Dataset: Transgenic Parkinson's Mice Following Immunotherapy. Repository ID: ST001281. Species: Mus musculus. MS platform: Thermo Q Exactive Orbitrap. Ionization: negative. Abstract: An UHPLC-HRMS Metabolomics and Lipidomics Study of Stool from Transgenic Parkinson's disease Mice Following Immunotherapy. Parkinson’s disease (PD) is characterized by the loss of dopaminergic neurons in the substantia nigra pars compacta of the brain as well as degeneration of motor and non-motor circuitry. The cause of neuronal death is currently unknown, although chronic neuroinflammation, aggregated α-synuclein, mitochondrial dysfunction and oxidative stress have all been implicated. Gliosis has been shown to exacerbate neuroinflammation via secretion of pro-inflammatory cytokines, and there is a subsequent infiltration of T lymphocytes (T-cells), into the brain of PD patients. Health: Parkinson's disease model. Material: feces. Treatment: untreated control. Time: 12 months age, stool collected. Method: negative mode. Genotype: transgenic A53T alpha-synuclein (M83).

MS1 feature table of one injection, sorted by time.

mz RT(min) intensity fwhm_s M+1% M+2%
606.849 3.87 1.6e4 25 - -
1122.771 3.87 1.3e4 5 - -
1226.721 3.87 1.3e4 24 - -
803.825 3.88 1.6e4 27 - -
248.936 3.89 1.6e4 7 - -
248.994 3.90 1.4e4 6 - -
249.014 3.91 1.5e4 7 - -
1116.753 3.91 2.4e4 171 - -
212.897 3.91 1.6e4 10 - -
248.925 3.92 2.4e4 5 - -
226.990 3.92 2.1e4 63 - -
696.859 3.92 1.3e4 12 - -
1231.743 3.93 1.4e4 29 - -
589.826 3.93 1.4e4 14 - -
469.146 3.94 1.7e4 7 - -
521.037 3.94 1.5e4 7 - -
1056.794 3.94 1.3e4 11 - -
255.233 3.95 1.9e4 12 - -
604.120 3.95 1.7e4 8 - -
385.019 3.97 2.3e4 12 - -
384.867 3.97 1.4e4 4 - -
468.144 3.97 5.3e4 9 - -
212.901 3.97 4.2e4 73 - -
355.158 3.97 3.2e4 8 - -
664.820 3.97 1.5e4 22 - -
1122.771 3.97 1.5e4 2 - -
1068.752 3.97 1.4e4 9 - -
248.986 3.97 1.3e4 7 - -
226.969 3.98 1.4e4 4 - -
212.929 3.99 1.3e4 4 - -
254.899 3.99 1.3e4 13 - -
1231.743 4.00 1.3e4 2 - -
385.005 4.00 2.1e4 10 - -
625.847 4.00 1.4e4 4 - -
520.963 4.02 1.8e4 30 - -
311.900 4.02 1.3e4 5 - -
212.897 4.02 1.9e4 8 - -
400.884 4.02 1.3e4 13 - -
378.894 4.02 1.3e4 16 - -
1246.712 4.03 1.5e4 125 - -
1196.774 4.03 1.3e4 13 - -
249.014 4.04 1.5e4 4 - -
411.855 4.04 1.8e4 7 - -
1324.727 4.05 5.2e4 137 - -
300.068 4.06 1.6e4 5 - -
428.317 4.08 2.4e4 10 - -
385.006 4.08 1.9e4 2 - -
248.985 4.08 1.8e4 8 - -
212.897 4.08 1.7e4 8 - -
248.932 4.08 1.6e4 4 - -
384.983 4.08 1.4e4 8 - -
248.936 4.10 1.6e4 27 - -
1231.743 4.10 1.4e4 28 - -
781.830 4.10 3.2e4 171 - -
838.789 4.10 1.7e4 71 - -
416.873 4.10 1.5e4 54 - -
656.776 4.10 1.3e4 14 - -
319.873 4.11 1.6e4 152 - -
248.907 4.13 2.1e4 3 - -
212.869 4.13 1.3e4 3 - -
248.920 4.13 5.0e4 7 - -
384.857 4.13 3.6e4 8 - -
212.878 4.13 3.1e4 9 - -
385.008 4.13 2.9e4 2 - -
212.941 4.13 2.5e4 2 - -
974.763 4.13 2.0e4 166 - -
226.944 4.13 1.5e4 7 - -
520.786 4.13 1.4e4 3 - -
1020.761 4.13 1.3e4 6 - -
212.903 4.14 3.6e4 18 - -
212.936 4.14 1.3e4 5 - -
249.000 4.17 3.8e4 6 - -
212.883 4.17 2.8e4 6 - -
1122.771 4.17 1.5e4 12 - -
596.767 4.17 1.6e4 31 - -
650.824 4.18 1.3e4 7 - -
212.896 4.19 1.5e4 11 - -
385.021 4.19 2.2e4 7 - -
846.801 4.20 1.5e4 23 - -
832.834 4.21 1.8e4 150 - -
733.825 4.21 2.7e4 14 - -
614.819 4.21 1.9e4 15 - -
727.804 4.21 1.6e4 41 - -
300.068 4.21 1.5e4 5 - -
567.903 4.21 1.5e4 13 - -
381.174 4.21 1.4e4 7 - -
485.864 4.21 1.4e4 3 - -
478.844 4.22 1.4e4 13 - -
249.002 4.23 3.9e4 4 - -
385.014 4.23 2.8e4 2 - -
212.944 4.23 2.6e4 8 - -
521.035 4.23 1.5e4 2 - -
377.274 4.24 2.3e4 19 - -
400.884 4.24 1.4e4 45 - -
1252.729 4.25 2.0e4 97 - -
411.855 4.25 1.5e4 7 - -
385.006 4.26 2.3e4 3 - -
779.827 4.26 1.3e4 6 - -
494.160 4.26 2.3e4 9 - -
384.895 4.26 1.7e4 31 - -
